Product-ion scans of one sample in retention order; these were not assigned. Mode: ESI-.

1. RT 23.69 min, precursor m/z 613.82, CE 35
+ (up to 10%): 320.05 | ++ (10 to 50%): 525.91, 566.90, 567.96, 569.96, 590.35, 598.81 | +++ (over 50%): 575.39, 590.99, 595.14, 613.55

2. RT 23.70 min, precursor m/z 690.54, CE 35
++ (10 to 50%): 495.68, 617.47, 643.67, 644.69, 659.87, 690.73 | +++ (over 50%): 658.42, 667.48

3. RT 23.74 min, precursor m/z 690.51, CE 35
+ (up to 10%): 543.96 | ++ (10 to 50%): 629.10, 633.71, 645.10, 676.59 | +++ (over 50%): 640.12, 672.20

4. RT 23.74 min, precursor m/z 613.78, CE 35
+ (up to 10%): 438.80, 565.89 | ++ (10 to 50%): 503.78, 522.08, 550.51, 567.35, 568.05, 590.67 | +++ (over 50%): 569.28, 580.20, 591.78

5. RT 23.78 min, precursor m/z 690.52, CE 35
++ (10 to 50%): 544.22, 626.19, 634.61, 643.63, 646.77, 650.24, 672.88, 673.67, 681.15 | +++ (over 50%): 667.28, 668.79, 671.85, 690.70

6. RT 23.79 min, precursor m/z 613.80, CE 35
++ (10 to 50%): 479.70, 506.45, 548.45, 551.78, 556.08, 567.74, 592.69, 599.75 | +++ (over 50%): 467.98, 546.36, 559.37, 604.36, 613.71

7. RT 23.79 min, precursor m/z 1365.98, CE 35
+++ (over 50%): 1366.45

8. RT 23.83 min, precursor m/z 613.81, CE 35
+ (up to 10%): 476.15, 525.70, 552.12, 567.51, 591.89 | ++ (10 to 50%): 539.95, 548.39, 568.16, 569.01, 584.90, 595.98, 605.96 | +++ (over 50%): 590.55, 604.63

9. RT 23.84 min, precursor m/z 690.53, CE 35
+ (up to 10%): 672.23 | ++ (10 to 50%): 439.28, 544.98, 618.17, 621.85, 628.46, 645.11, 646.64, 668.02, 671.47 | +++ (over 50%): 644.31, 672.91

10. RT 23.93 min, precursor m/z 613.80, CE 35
++ (10 to 50%): 469.96, 551.67, 556.89, 559.97, 569.51, 570.98, 581.42, 590.92 | +++ (over 50%): 410.68, 488.94, 567.82, 577.97, 591.86, 595.35

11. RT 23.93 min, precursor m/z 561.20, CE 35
+ (up to 10%): 214.09 | ++ (10 to 50%): 327.79, 480.04, 493.93, 497.07, 512.01, 514.85, 524.94, 538.19, 545.91 | +++ (over 50%): 516.06, 540.42, 542.89, 552.97

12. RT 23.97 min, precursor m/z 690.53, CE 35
+ (up to 10%): 614.19 | ++ (10 to 50%): 435.57, 625.96, 645.10, 660.88, 663.20, 667.28, 672.39, 681.57 | +++ (over 50%): 643.86, 678.65

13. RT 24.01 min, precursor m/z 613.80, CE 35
+ (up to 10%): 511.19, 596.07 | ++ (10 to 50%): 505.92, 529.78, 537.57, 540.35, 550.22, 557.78, 599.86 | +++ (over 50%): 595.35

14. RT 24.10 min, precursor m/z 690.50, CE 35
++ (10 to 50%): 621.80, 628.87, 644.03, 647.04, 649.63, 663.19, 667.08, 670.82 | +++ (over 50%): 638.51, 668.39, 673.04

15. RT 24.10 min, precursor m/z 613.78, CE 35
++ (10 to 50%): 478.87, 536.22, 539.33, 566.94, 575.99, 590.34, 593.50, 595.42 | +++ (over 50%): 523.87

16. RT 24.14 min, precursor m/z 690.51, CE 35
++ (10 to 50%): 586.12, 601.05, 607.60, 621.60, 622.73, 643.82, 645.41, 646.91, 658.35, 690.31 | +++ (over 50%): 644.72, 666.62, 667.25, 672.50

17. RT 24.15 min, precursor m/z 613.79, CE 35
+ (up to 10%): 330.14, 549.73 | ++ (10 to 50%): 236.04, 513.09, 523.70, 569.56, 583.40, 592.22 | +++ (over 50%): 567.68, 578.67, 590.72, 595.48

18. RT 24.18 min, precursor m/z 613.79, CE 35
++ (10 to 50%): 345.18, 471.19, 495.86, 533.03, 547.80, 567.98, 570.26, 585.19, 596.03, 596.81 | +++ (over 50%): 546.46, 575.39, 579.80, 613.83

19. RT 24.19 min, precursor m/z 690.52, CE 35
+ (up to 10%): 625.72, 631.78, 669.72 | ++ (10 to 50%): 487.90, 601.97, 629.94, 644.81, 647.75, 653.62, 661.86 | +++ (over 50%): 643.85, 667.81

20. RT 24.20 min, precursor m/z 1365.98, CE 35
+++ (over 50%): 1319.20

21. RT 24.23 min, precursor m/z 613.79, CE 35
++ (10 to 50%): 567.17, 579.87, 588.58, 591.08, 596.80, 605.52, 613.81 | +++ (over 50%): 300.13, 552.39, 566.07, 569.39, 586.80, 595.81, 604.91

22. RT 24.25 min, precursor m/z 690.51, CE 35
++ (10 to 50%): 607.82, 627.95, 638.02 | +++ (over 50%): 443.63, 644.17, 671.80, 673.15

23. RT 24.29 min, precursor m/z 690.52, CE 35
++ (10 to 50%): 615.56, 635.55, 644.90, 658.90 | +++ (over 50%): 652.38, 681.71

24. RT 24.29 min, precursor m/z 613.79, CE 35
++ (10 to 50%): 469.79, 516.95, 541.44, 546.00, 567.64, 569.16, 590.38, 598.29, 613.80 | +++ (over 50%): 370.17, 567.00, 595.74

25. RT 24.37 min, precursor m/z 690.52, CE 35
+ (up to 10%): 330.73, 600.99, 623.08, 645.19 | ++ (10 to 50%): 643.77, 650.64, 656.85, 682.67 | +++ (over 50%): 661.65, 667.70, 680.92

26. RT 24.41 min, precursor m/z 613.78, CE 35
+ (up to 10%): 352.91, 444.22, 460.97, 523.53, 551.76, 568.11, 582.06, 584.31 | ++ (10 to 50%): 567.08, 576.72, 604.38 | +++ (over 50%): 590.24, 595.51

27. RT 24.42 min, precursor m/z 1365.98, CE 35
++ (10 to 50%): 410.17 | +++ (over 50%): 1206.00

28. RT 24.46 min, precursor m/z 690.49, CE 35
++ (10 to 50%): 595.58, 627.79, 648.63, 654.13, 672.17 | +++ (over 50%): 644.01, 681.33, 690.83

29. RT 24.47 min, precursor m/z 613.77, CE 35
++ (10 to 50%): 499.18, 558.46, 590.93, 599.45 | +++ (over 50%): 525.59, 548.47, 551.06, 551.95, 567.47, 568.22, 569.37, 581.49, 582.80, 595.67

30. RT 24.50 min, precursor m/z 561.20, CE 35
++ (10 to 50%): 372.82, 516.37, 517.47, 537.88, 540.81, 551.23, 552.52 | +++ (over 50%): 404.30, 472.77, 498.76, 515.02, 528.97, 542.90, 543.76

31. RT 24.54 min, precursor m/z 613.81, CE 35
++ (10 to 50%): 202.31, 480.04, 504.02, 549.90, 604.36 | +++ (over 50%): 534.76, 541.34, 551.87, 567.05, 568.04, 569.71

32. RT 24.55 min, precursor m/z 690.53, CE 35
++ (10 to 50%): 600.41, 616.87, 644.66, 675.82 | +++ (over 50%): 560.03, 643.81, 653.07, 657.73

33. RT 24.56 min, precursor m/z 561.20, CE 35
+ (up to 10%): 460.72 | ++ (10 to 50%): 256.18, 401.26, 470.43, 472.72, 516.30, 517.01, 525.68, 538.69, 548.70, 551.87 | +++ (over 50%): 514.90, 529.87, 542.74

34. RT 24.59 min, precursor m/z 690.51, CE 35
+ (up to 10%): 659.83 | ++ (10 to 50%): 611.30, 643.80, 667.61, 672.86 | +++ (over 50%): 644.75

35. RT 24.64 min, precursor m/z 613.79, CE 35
+ (up to 10%): 566.68, 569.96 | ++ (10 to 50%): 520.98, 550.84, 555.96, 567.60, 591.21, 594.95, 595.91, 598.41 | +++ (over 50%): 568.71, 570.89, 590.56

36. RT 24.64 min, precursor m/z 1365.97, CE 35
+++ (over 50%): 1054.52

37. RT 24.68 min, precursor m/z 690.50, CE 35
++ (10 to 50%): 644.29, 668.40 | +++ (over 50%): 672.09, 680.94

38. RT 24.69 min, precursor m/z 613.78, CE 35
++ (10 to 50%): 492.39, 545.14, 555.14, 566.89, 583.30, 591.56, 596.49, 605.41, 613.76 | +++ (over 50%): 538.94, 567.91, 585.02, 604.28

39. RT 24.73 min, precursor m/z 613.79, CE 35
++ (10 to 50%): 379.15, 399.14, 497.82, 507.86, 523.81, 529.86, 545.76, 579.86, 591.62, 595.28, 596.13, 613.86 | +++ (over 50%): 568.01, 604.44

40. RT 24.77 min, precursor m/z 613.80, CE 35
++ (10 to 50%): 537.70, 539.63, 590.23, 614.06 | +++ (over 50%): 595.61

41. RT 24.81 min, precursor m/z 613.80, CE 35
+ (up to 10%): 590.16 | ++ (10 to 50%): 426.97, 486.36, 510.71, 534.99, 554.50, 560.56, 564.91, 567.94, 605.75, 607.25 | +++ (over 50%): 566.85, 582.85, 595.91

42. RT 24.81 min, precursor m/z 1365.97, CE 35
+++ (over 50%): 904.29

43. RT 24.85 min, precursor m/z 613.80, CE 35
+ (up to 10%): 467.47, 594.40, 599.01 | ++ (10 to 50%): 561.31, 567.80, 569.87, 571.01, 595.61, 605.69 | +++ (over 50%): 590.61

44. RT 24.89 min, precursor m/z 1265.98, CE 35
++ (10 to 50%): 1005.93, 1056.04, 1174.90, 1195.89 | +++ (over 50%): 1106.03

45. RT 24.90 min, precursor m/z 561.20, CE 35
+ (up to 10%): 472.92, 493.22, 535.69 | ++ (10 to 50%): 303.87, 470.84, 490.09, 497.96, 499.96, 514.90, 516.54, 523.01, 530.25, 537.80 | +++ (over 50%): 542.94

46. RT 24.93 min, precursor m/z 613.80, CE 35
++ (10 to 50%): 508.52, 524.75, 539.96, 545.45, 552.65, 567.85, 572.69, 595.26 | +++ (over 50%): 550.05, 556.92, 567.18, 577.35, 578.05, 591.17

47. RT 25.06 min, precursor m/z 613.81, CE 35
++ (10 to 50%): 511.81, 523.16, 599.33 | +++ (over 50%): 357.15, 539.47, 567.92, 590.89, 595.57, 600.07, 605.49, 613.70

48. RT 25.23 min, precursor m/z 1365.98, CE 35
+++ (over 50%): 1206.18

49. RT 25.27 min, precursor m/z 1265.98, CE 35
+ (up to 10%): 1006.01 | +++ (over 50%): 1106.04

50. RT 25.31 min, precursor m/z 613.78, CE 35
++ (10 to 50%): 544.98, 549.91, 567.87, 569.39, 584.73, 590.36, 605.48, 607.72 | +++ (over 50%): 582.06, 595.61

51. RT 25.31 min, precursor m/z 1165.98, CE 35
+ (up to 10%): 944.39 | ++ (10 to 50%): 905.87, 1157.74 | +++ (over 50%): 1006.05

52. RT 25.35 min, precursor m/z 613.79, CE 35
+ (up to 10%): 596.57 | ++ (10 to 50%): 467.19, 584.21, 591.71, 592.95, 595.96, 605.40 | +++ (over 50%): 567.57, 583.26

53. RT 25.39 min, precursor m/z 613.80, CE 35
++ (10 to 50%): 465.99, 485.84, 550.05, 551.04, 556.15, 593.31, 595.91 | +++ (over 50%): 567.84, 590.24, 591.71, 595.27

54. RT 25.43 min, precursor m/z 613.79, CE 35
++ (10 to 50%): 539.30, 557.74, 568.02, 571.17, 583.22, 596.77 | +++ (over 50%): 567.42, 591.37, 595.69, 604.95

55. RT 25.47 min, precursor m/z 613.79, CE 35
+ (up to 10%): 515.11, 523.72, 595.93 | ++ (10 to 50%): 517.20, 538.96, 540.61, 544.34, 566.61, 568.19, 590.45, 591.33 | +++ (over 50%): 570.06, 581.45, 604.87

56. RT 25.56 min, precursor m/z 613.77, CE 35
+ (up to 10%): 522.90 | ++ (10 to 50%): 497.92, 527.93, 531.07, 554.39, 557.49, 567.06, 568.89, 577.05, 578.87, 584.89, 592.30, 595.61 | +++ (over 50%): 567.71

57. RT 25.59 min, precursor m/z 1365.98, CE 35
++ (10 to 50%): 787.26 | +++ (over 50%): 1205.85

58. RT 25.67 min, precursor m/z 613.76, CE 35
+ (up to 10%): 523.93, 545.95 | ++ (10 to 50%): 463.07, 529.08, 567.57, 570.89, 581.68, 595.86, 596.73 | +++ (over 50%): 575.58, 590.73, 595.23

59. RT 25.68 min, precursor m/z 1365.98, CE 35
+++ (over 50%): 1106.00, 1205.98

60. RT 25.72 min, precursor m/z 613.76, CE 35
++ (10 to 50%): 466.39, 525.65, 561.30, 567.77, 587.93, 613.70 | +++ (over 50%): 291.99, 590.87, 595.74

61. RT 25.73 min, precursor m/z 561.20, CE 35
++ (10 to 50%): 454.91, 497.90, 538.12, 538.75, 551.91, 553.03, 560.88 | +++ (over 50%): 514.89, 515.64, 523.78, 529.33, 530.91, 543.62, 554.06

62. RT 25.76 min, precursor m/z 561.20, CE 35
++ (10 to 50%): 368.04, 431.90, 469.32, 488.01, 489.34, 519.84, 525.25, 530.87, 541.52 | +++ (over 50%): 497.20, 515.03, 519.09, 542.95, 551.35

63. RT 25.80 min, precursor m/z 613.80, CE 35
++ (10 to 50%): 329.19, 479.64, 566.79, 587.53, 590.08, 598.81 | +++ (over 50%): 567.94, 596.00

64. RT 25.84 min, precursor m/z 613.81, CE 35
+ (up to 10%): 200.85, 569.80 | ++ (10 to 50%): 388.28, 454.74, 516.94, 517.88, 529.80, 568.04, 568.92, 582.62, 583.79, 596.79, 613.75 | +++ (over 50%): 590.72

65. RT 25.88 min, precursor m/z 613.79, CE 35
+ (up to 10%): 193.20 | ++ (10 to 50%): 538.88, 540.15, 567.73, 580.30, 583.86, 589.23, 591.80, 596.81 | +++ (over 50%): 457.78, 566.82, 582.51, 590.27, 595.74

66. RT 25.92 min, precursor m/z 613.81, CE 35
+ (up to 10%): 556.38, 590.01, 611.47 | ++ (10 to 50%): 586.50, 596.80 | +++ (over 50%): 567.33

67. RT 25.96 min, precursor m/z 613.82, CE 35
+ (up to 10%): 460.25, 555.80, 603.29 | ++ (10 to 50%): 518.35, 568.24, 569.92, 590.39, 592.37, 604.31 | +++ (over 50%): 580.83

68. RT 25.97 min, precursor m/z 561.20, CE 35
++ (10 to 50%): 377.34, 471.15, 486.75, 497.97, 518.97, 533.63, 552.12 | +++ (over 50%): 514.81, 516.77, 517.94, 538.31, 542.77, 543.49, 560.88

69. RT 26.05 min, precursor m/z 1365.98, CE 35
+++ (over 50%): 570.38, 650.00, 1206.06

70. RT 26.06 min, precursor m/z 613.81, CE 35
+ (up to 10%): 536.13 | ++ (10 to 50%): 423.06, 567.04, 567.73, 578.22, 582.38, 587.17, 595.75, 604.28, 607.35 | +++ (over 50%): 594.78, 613.62

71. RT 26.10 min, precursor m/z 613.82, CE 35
++ (10 to 50%): 272.29, 517.99, 524.08, 527.88, 538.97, 567.82, 569.15, 569.84, 586.72, 591.26, 604.32 | +++ (over 50%): 525.89, 581.89, 584.54

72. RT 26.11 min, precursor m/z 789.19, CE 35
++ (10 to 50%): 691.01, 742.75, 756.66 | +++ (over 50%): 698.82

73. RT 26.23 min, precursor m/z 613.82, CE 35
+ (up to 10%): 325.01, 546.04, 583.85 | ++ (10 to 50%): 475.22, 485.47, 501.26, 569.22, 577.90, 582.44, 586.53, 590.01, 590.61 | +++ (over 50%): 567.79, 595.64

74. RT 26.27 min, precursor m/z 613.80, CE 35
++ (10 to 50%): 518.09, 524.14, 544.75, 547.96, 567.83, 569.82, 607.39, 613.60 | +++ (over 50%): 586.86, 590.20, 595.83

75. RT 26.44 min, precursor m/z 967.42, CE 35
++ (10 to 50%): 807.09, 830.12, 944.17, 948.74 | +++ (over 50%): 904.34

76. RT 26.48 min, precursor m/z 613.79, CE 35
++ (10 to 50%): 423.99, 499.95, 521.93, 528.76, 544.37, 547.94, 555.62, 566.88, 567.61, 568.72, 576.20, 592.08 | +++ (over 50%): 549.11, 595.86

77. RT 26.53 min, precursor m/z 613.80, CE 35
+ (up to 10%): 468.07, 593.97 | ++ (10 to 50%): 526.24, 540.70, 567.85, 568.73, 584.46, 590.33, 595.72, 600.09, 604.49 | +++ (over 50%): 396.10, 517.51

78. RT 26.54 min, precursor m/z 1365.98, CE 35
+++ (over 50%): 1206.09, 1346.04

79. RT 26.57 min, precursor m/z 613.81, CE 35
++ (10 to 50%): 443.81, 524.03, 528.78, 534.05, 568.65, 569.26, 584.49, 597.09, 604.52, 613.46 | +++ (over 50%): 522.93, 567.77, 590.41, 595.67

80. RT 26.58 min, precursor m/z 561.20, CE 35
++ (10 to 50%): 444.72, 466.81, 515.14, 516.63, 532.28 | +++ (over 50%): 304.88, 471.34, 477.92, 515.86, 542.79

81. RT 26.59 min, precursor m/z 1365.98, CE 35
+++ (over 50%): 1206.25

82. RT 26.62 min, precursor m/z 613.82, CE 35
+ (up to 10%): 532.67, 575.89 | ++ (10 to 50%): 493.32, 503.63, 536.16, 539.56, 568.83, 583.83, 596.33, 600.02 | +++ (over 50%): 567.89, 595.61, 605.41

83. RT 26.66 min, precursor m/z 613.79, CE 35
++ (10 to 50%): 258.96, 525.79, 528.87, 541.98, 598.93, 607.31, 613.85 | +++ (over 50%): 520.86, 567.75, 575.84, 582.73, 595.95

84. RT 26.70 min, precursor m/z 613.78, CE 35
++ (10 to 50%): 286.16, 540.99, 545.81, 576.74, 577.40 | +++ (over 50%): 551.55, 567.86, 569.90, 581.32, 582.28, 591.62, 596.15, 604.76

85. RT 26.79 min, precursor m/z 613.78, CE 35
++ (10 to 50%): 550.11, 552.17, 567.73, 569.92, 592.54, 599.14, 600.05, 613.64 | +++ (over 50%): 521.11, 564.90, 575.54, 577.73, 590.55, 603.99

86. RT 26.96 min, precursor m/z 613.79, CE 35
++ (10 to 50%): 525.82, 544.49, 567.66, 577.70, 590.74, 595.68 | +++ (over 50%): 598.29

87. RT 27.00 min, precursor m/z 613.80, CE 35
++ (10 to 50%): 533.97, 545.93, 551.18, 567.38, 568.10, 570.18, 584.33, 595.82 | +++ (over 50%): 551.90, 582.01, 594.88

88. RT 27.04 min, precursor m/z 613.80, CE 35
++ (10 to 50%): 248.14, 529.20, 560.25, 590.29, 596.61, 597.50, 604.93 | +++ (over 50%): 545.81, 567.84, 584.75, 594.27, 595.77

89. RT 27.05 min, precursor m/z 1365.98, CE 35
+++ (over 50%): 1301.17

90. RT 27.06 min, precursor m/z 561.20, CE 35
++ (10 to 50%): 428.77, 450.90, 479.68, 516.95, 522.93, 543.12, 551.74 | +++ (over 50%): 514.94

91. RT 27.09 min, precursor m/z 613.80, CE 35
+ (up to 10%): 597.23 | ++ (10 to 50%): 523.80, 573.36, 581.76, 594.21, 595.18, 604.77, 614.14 | +++ (over 50%): 586.28

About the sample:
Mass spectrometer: LTQ-FT (Thermo Fisher Scientific)
Run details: a blank or control run
Data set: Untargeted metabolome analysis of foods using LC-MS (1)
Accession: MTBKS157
